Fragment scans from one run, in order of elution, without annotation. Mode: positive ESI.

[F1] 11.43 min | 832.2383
strong (>30%): 285.0111 299.0604 355.0698 357.0673 415.0372
medium (5-30%): 239.0983 281.0485 300.0610 356.0688 416.0454

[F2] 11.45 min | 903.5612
strong (>30%): 591.2589 592.2596 609.2709 885.5551 886.5606 903.5566
medium (5-30%): 531.2451 608.2739 623.2432 625.2720

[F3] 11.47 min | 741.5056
strong (>30%): 741.5038
weak (<5%): 195.0062 443.1141 461.2031 551.4992 685.4401 709.5609 726.6243 739.5803 739.7021

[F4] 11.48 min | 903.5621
strong (>30%): 563.2359 591.2609 623.2489 901.5383 903.5562
medium (5-30%): 622.2560 624.2416 626.2571 661.2909 662.3097

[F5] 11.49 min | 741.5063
strong (>30%): 741.5081
weak (<5%): 184.1176 195.0031 337.2669 465.3294 540.3637 551.5058 627.4911 699.3395 709.5398

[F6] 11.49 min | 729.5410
strong (>30%): 433.3098 434.3168 685.4308 727.4988 729.5387
medium (5-30%): 243.1081 587.4941 686.4393 687.4456 711.5210

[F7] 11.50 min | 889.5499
strong (>30%): 551.2340 593.2794 594.2787 611.2480 612.2609 887.5583 889.5522
medium (5-30%): 549.2590 609.2595 610.2531

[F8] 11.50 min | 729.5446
strong (>30%): 433.3123 685.4357 686.4390 727.4883 729.5466
medium (5-30%): 195.0014 318.2132 386.2682 434.3119 697.5417

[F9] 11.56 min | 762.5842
strong (>30%): 606.4745 762.5854
medium (5-30%): 184.0707 600.5066 603.5431 604.4451 607.4788 650.4689 651.4799 727.4273

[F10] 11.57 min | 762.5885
strong (>30%): 762.5895
medium (5-30%): 288.1205 343.1873 448.3405 604.4719 606.4741 617.5500 621.4874 650.4562 760.5912

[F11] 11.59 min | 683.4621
strong (>30%): 495.2671 496.2660 551.3291 552.3262 563.5010 615.4926
medium (5-30%): 564.5027 585.4779 607.3850 663.4486

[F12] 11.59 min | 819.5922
strong (>30%): 817.5795 819.5941
medium (5-30%): 309.1557 351.2340 355.0676 621.4207 641.5060 686.4664 707.4583 719.5090

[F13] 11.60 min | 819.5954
strong (>30%): 819.5939
medium (5-30%): 267.0844 273.1190 274.0385 278.0718 279.1882 535.9709 705.4435 817.3449 817.5853

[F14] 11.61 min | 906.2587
strong (>30%): 239.0929 299.0603 355.0720 356.0726 359.0312 429.0891 430.0874 886.5591 903.5587 904.5721

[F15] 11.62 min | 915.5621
strong (>30%): 593.2727 915.5626
medium (5-30%): 311.1116 533.2571 579.2771 592.2877 594.2721 622.2755 851.5430 901.5406

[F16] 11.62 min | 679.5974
strong (>30%): 495.2646 551.3255 552.3359 607.3845 608.3933 676.5823
medium (5-30%): 379.3467 383.3282 563.5107 677.4099

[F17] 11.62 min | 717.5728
strong (>30%): 167.9973 195.0139 327.1715 404.3318 449.2111 562.4466 603.4943 619.4562 714.6977 717.5688

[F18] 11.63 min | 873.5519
strong (>30%): 873.5511
medium (5-30%): 423.2101 594.2653 594.3247 748.4894 760.6789 817.0793 860.5871 869.7784 871.5743

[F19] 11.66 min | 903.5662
strong (>30%): 299.0634 355.0710 359.0266 429.0894 883.5345 884.5519 885.5558 886.5544 901.5465 903.5609

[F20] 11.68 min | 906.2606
strong (>30%): 239.0965 299.0646 355.0710 359.0286 429.0898
medium (5-30%): 281.0508 341.0151 415.0369 430.0851 902.5520

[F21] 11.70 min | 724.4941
strong (>30%): 603.5403 604.5449 625.5194 626.5164
medium (5-30%): 177.1623 219.1341 527.4924 563.5021 605.5414 720.6390

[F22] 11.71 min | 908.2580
strong (>30%): 225.0409 239.0980 299.0592 355.0652 357.0660 359.0314 361.0316 429.0902 430.0883
medium (5-30%): 221.0829

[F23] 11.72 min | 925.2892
strong (>30%): 355.0698 356.0685 429.0871 922.0132
medium (5-30%): 299.0589 357.0695 359.0315 360.0296 371.1039 923.0115

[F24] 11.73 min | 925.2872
strong (>30%): 299.0634 355.0715 356.0696 359.0250 922.0074
medium (5-30%): 223.0704 357.0634 429.0868 430.0876 923.0123

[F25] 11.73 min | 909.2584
strong (>30%): 239.0992 299.0604 301.0614 355.0704 356.0659 357.0664 359.0305 360.0255 430.0923 431.0868

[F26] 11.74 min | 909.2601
strong (>30%): 239.0959 299.0644 355.0700 360.0323 429.0838 431.0818 887.5527 905.5690
medium (5-30%): 356.0722 906.5739

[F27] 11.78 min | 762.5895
strong (>30%): 650.4656 762.5877
medium (5-30%): 372.2560 492.3357 538.3390 606.4752 651.4627 759.5837
weak (<5%): 530.3825 760.6121

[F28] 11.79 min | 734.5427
strong (>30%): 676.5889 677.5945
medium (5-30%): 306.1291 367.0848 479.3542 676.8176 678.5923 679.5367 731.5537 732.5871

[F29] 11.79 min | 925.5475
strong (>30%): 355.0736 627.2539 628.2705 907.5383 908.5430 922.0086 925.5485
medium (5-30%): 223.0608 299.0634 362.1663

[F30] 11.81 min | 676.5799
strong (>30%): 676.5743
medium (5-30%): 201.1348 233.1765 278.0063 288.1986 383.3246 383.4258 401.3414 585.5330 673.5308

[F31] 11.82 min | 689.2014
strong (>30%): 343.0132 356.0699 357.0695 359.0258 360.0265 361.0258 431.0862 687.5626
medium (5-30%): 239.0962 362.0247

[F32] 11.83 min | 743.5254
strong (>30%): 195.0025 676.5873 743.5225
medium (5-30%): 449.1976 551.5037 577.5220 677.5799 678.6235 709.5557 741.5043

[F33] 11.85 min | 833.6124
strong (>30%): 833.6114
medium (5-30%): 239.0977 267.0839 274.0441 281.0475 285.0963 299.0604 355.0795 773.5850 831.6103

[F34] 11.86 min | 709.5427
strong (>30%): 590.5118 709.5489
medium (5-30%): 275.1306 411.3279 413.2719 449.2035 589.5167 611.5079 706.4499 707.5930

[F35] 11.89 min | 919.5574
strong (>30%): 219.0942 334.1737 380.1690 678.3011 832.5449 902.5629 917.5451 917.5837 917.7483 919.5699

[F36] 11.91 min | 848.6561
strong (>30%): 288.0633 848.6574
medium (5-30%): 223.0594 371.1147 573.4879 597.5032 672.2947 790.5507 845.6005 845.6542

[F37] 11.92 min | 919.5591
strong (>30%): 503.2495 504.2459 533.2335 565.2839 600.4919 858.5317 887.5892 900.5854 916.5625 917.5409

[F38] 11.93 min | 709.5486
strong (>30%): 400.9827 413.2705 450.2086 534.2247 589.5222 591.5429 670.5096 706.4896 706.6100 707.4426

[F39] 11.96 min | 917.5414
strong (>30%): 899.5444 917.5417
medium (5-30%): 223.0637 333.1275 503.2524 607.2623 625.2452 639.2535 640.2460 857.5049

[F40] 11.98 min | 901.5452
strong (>30%): 883.5320 901.5443
medium (5-30%): 533.2654 591.2598 592.2618 625.2720 824.5208 851.5234 884.5267 885.5372

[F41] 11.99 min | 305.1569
strong (>30%): 305.1569
medium (5-30%): 251.9104 252.1494 288.2689 303.1484

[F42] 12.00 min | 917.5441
strong (>30%): 579.2177 593.2775 639.2484 640.2512 899.5370
medium (5-30%): 450.2724 607.2662 609.2756 621.2209 826.3076

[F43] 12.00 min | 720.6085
strong (>30%): 603.5297 625.5090 720.6102
medium (5-30%): 427.2206 463.2292 604.5317 621.4792 626.5240 717.5636 718.6040

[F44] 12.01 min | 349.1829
strong (>30%): 349.1842
medium (5-30%): 203.0596 347.1731

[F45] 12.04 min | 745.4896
strong (>30%): 195.0052 449.2056 551.5001 603.5248 709.5476
medium (5-30%): 552.5115 600.5049 633.4445 710.5470 743.5916

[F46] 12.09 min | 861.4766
strong (>30%): 861.4785
medium (5-30%): 274.0426 637.4758
weak (<5%): 288.0580 375.2536 583.2454 605.2366 635.4744 639.4958 859.6259

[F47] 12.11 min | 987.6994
strong (>30%): 563.5031 564.5056
medium (5-30%): 327.2259 421.1664 425.2044 426.2112 565.5090 589.5177 590.5230
weak (<5%): 284.1876

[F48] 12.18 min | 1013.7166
strong (>30%): 447.1867 589.5195 590.5195
medium (5-30%): 327.2275 411.1675 425.2004 563.5037 591.5302 1009.6744 1010.6890

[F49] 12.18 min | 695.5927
strong (>30%): 399.3183 577.5175 599.4974 695.5920
medium (5-30%): 363.3056 382.3021 413.3374 417.3336 418.3414 594.5282

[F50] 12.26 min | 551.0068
strong (>30%): 214.9172 369.0083 392.7438 394.1569 419.8567 424.8432 424.9627 473.2442 497.9813 515.9459

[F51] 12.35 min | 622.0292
strong (>30%): 622.0344
medium (5-30%): 348.2488 362.7805 486.2474 490.0771 513.8155 519.9984 534.1093 537.6815 540.0001

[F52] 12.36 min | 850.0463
strong (>30%): 807.9967
medium (5-30%): 222.0258 284.9328 427.1150 491.8822 586.7640 599.8680 774.1528 808.9987 810.0150

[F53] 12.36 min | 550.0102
strong (>30%): 166.9418 246.9718 250.9134 272.0153 384.7445 430.3348 453.9719 479.7224 502.4122 526.1606

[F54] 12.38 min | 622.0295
strong (>30%): 622.0254
medium (5-30%): 353.9518 369.1495 383.9469 421.8523 445.7864 458.2795 477.9809 540.0052 585.8551

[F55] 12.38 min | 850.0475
strong (>30%): 808.0022
medium (5-30%): 214.9240 230.8842 347.9042 469.9855 478.1749 646.3459 670.2159 807.9261 808.9965

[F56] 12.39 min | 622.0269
strong (>30%): 622.0333
medium (5-30%): 280.8374 293.8821 331.8116 415.8071 427.7881 448.8946 484.9317 489.2236 540.0051

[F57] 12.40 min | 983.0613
strong (>30%): 922.0127 923.0162
medium (5-30%): 355.6844 435.3791 452.3768 760.6187 778.3787 824.4908 830.5571 932.9179

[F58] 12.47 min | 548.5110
strong (>30%): 315.3266 381.1489 388.8755 391.3409 417.3227 449.0996 450.4152 452.4832 471.3576 487.4144

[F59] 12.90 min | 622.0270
strong (>30%): 540.0002 622.0249
medium (5-30%): 285.9150 310.1745 315.9742 404.8728 415.9756 458.7454 542.0103 566.8965

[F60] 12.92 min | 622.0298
strong (>30%): 622.0266
medium (5-30%): 206.9721 225.0449 356.8798 400.9300 445.9891 455.9908 477.9969 484.7995 540.0067

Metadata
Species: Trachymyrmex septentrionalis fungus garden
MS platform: maXis
Study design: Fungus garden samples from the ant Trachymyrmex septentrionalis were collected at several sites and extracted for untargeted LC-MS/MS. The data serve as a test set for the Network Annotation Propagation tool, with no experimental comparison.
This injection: method: C18 reversed phase, ESI, maXis Q-TOF; extract: dichloromethane/methanol; material: fungus garden
Study: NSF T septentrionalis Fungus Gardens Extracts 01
